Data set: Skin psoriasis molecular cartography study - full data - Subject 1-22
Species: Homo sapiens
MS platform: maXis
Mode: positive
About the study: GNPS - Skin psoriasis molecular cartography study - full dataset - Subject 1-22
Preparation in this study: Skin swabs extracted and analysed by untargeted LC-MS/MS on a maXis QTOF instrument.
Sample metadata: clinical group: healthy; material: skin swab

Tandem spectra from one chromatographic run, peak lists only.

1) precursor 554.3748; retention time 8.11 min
msms <- data.frame(Mz = c(89.058, 111.119, 133.084, 169.193, 175.099, 177.111, 210.124, 221.141, 254.144, 276.159, 283.176, 303.139, 305.165, 327.197, 341.341, 377.221, 380.779, 385.362, 441.334, 525.296, 543.384, 543.886, 544.388, 551.378, 551.625, 551.891, 552.395, 554.372),
  intensity = c(9, 3, 7, 2, 3, 10, 2, 6, 4, 2, 2, 3, 3, 3, 4, 5, 4, 3, 2, 4, 8, 5, 3, 3, 3, 4, 15, 100))

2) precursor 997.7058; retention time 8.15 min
msms <- data.frame(Mz = c(99.081, 133.082, 173.134, 177.110, 189.106, 236.804, 297.169, 311.220, 333.970, 353.220, 374.157, 429.137, 549.026, 552.399, 555.273, 611.297, 668.486, 684.363, 705.486, 722.090, 766.811, 818.578, 874.508, 901.524, 946.692, 993.745, 994.717, 997.702),
  intensity = c(2, 2, 2, 1, 2, 1, 2, 2, 2, 1, 2, 1, 1, 1, 2, 1, 1, 1, 1, 2, 2, 1, 1, 1, 1, 4, 2, 100))

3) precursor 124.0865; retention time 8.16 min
msms <- data.frame(Mz = c(123.093, 124.040, 124.087),
  intensity = c(3, 11, 100))

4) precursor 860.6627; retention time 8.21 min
msms <- data.frame(Mz = c(99.084, 103.074, 115.076, 117.083, 117.101, 133.082, 160.067, 175.137, 177.112, 221.134, 231.152, 233.171, 239.141, 251.035, 284.172, 391.301, 397.177, 413.279, 459.298, 470.376, 471.223, 472.228, 473.391, 553.474, 564.787, 843.618, 857.633, 860.664),
  intensity = c(11, 11, 9, 9, 10, 11, 11, 12, 23, 17, 10, 13, 9, 10, 8, 9, 9, 40, 12, 10, 63, 25, 10, 8, 13, 16, 11, 100))

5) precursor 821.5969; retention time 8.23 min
msms <- data.frame(Mz = c(123.094, 241.115, 249.161, 255.160, 265.164, 295.109, 331.224, 341.239, 363.149, 369.227, 387.233, 413.264, 429.241, 430.242, 431.237, 431.317, 432.254, 445.283, 535.334, 671.487, 777.568, 800.629, 817.628, 818.580, 819.517, 819.558, 819.632, 821.592),
  intensity = c(1, 1, 1, 1, 1, 1, 1, 2, 1, 1, 1, 1, 15, 6, 3, 1, 3, 1, 1, 1, 1, 1, 1, 1, 1, 1, 2, 100))

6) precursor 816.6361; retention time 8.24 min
msms <- data.frame(Mz = c(89.063, 117.090, 133.048, 133.088, 139.074, 151.098, 157.097, 177.107, 237.132, 265.224, 285.960, 307.170, 310.199, 320.963, 365.168, 371.227, 388.391, 414.273, 425.227, 427.247, 429.239, 429.796, 430.243, 451.371, 516.349, 769.592, 799.613, 816.638),
  intensity = c(10, 9, 10, 14, 17, 12, 9, 18, 10, 11, 9, 10, 12, 11, 13, 12, 10, 12, 22, 17, 86, 9, 20, 8, 9, 10, 11, 100))

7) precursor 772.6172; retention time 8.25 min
msms <- data.frame(Mz = c(115.077, 117.097, 131.066, 133.083, 177.109, 186.121, 195.102, 219.121, 258.978, 297.316, 298.325, 301.147, 357.215, 379.279, 380.227, 383.170, 385.228, 386.366, 413.269, 414.268, 420.264, 457.308, 503.303, 508.367, 755.576, 756.578, 756.601, 772.617),
  intensity = c(5, 16, 6, 14, 10, 10, 8, 7, 6, 5, 5, 5, 5, 8, 6, 5, 10, 6, 35, 5, 6, 6, 8, 8, 6, 6, 7, 100))

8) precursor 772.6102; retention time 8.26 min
msms <- data.frame(Mz = c(89.059, 117.088, 119.091, 133.084, 172.114, 175.130, 177.109, 178.113, 184.070, 190.901, 233.181, 291.214, 347.250, 369.219, 381.193, 382.114, 383.312, 385.186, 385.236, 413.274, 414.263, 417.228, 426.310, 460.286, 599.125, 755.592, 769.482, 772.611),
  intensity = c(14, 27, 11, 23, 12, 22, 13, 30, 10, 10, 11, 15, 10, 12, 12, 12, 12, 23, 39, 20, 23, 15, 11, 12, 11, 17, 14, 100))

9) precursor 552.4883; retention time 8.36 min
msms <- data.frame(Mz = c(89.062, 117.097, 124.043, 133.086, 141.159, 168.043, 177.106, 180.098, 195.122, 237.113, 282.283, 283.172, 295.164, 307.141, 341.347, 342.344, 394.195, 489.437, 532.415, 535.244, 535.381, 535.454, 536.360, 536.465, 537.462, 549.360, 550.632, 552.485),
  intensity = c(14, 19, 15, 18, 29, 17, 29, 20, 12, 21, 17, 12, 16, 14, 13, 11, 5, 6, 6, 12, 7, 100, 10, 39, 22, 11, 80, 72))

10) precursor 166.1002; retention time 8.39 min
msms <- data.frame(Mz = c(119.069, 124.089, 125.073, 125.087, 166.099),
  intensity = c(3, 34, 4, 7, 100))

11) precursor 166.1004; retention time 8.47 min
msms <- data.frame(Mz = c(122.057, 124.087, 125.085, 166.098),
  intensity = c(4, 31, 5, 100))

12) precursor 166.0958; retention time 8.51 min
msms <- data.frame(Mz = c(83.059, 123.089, 124.087, 125.088, 148.088, 166.097),
  intensity = c(2, 4, 30, 7, 5, 100))
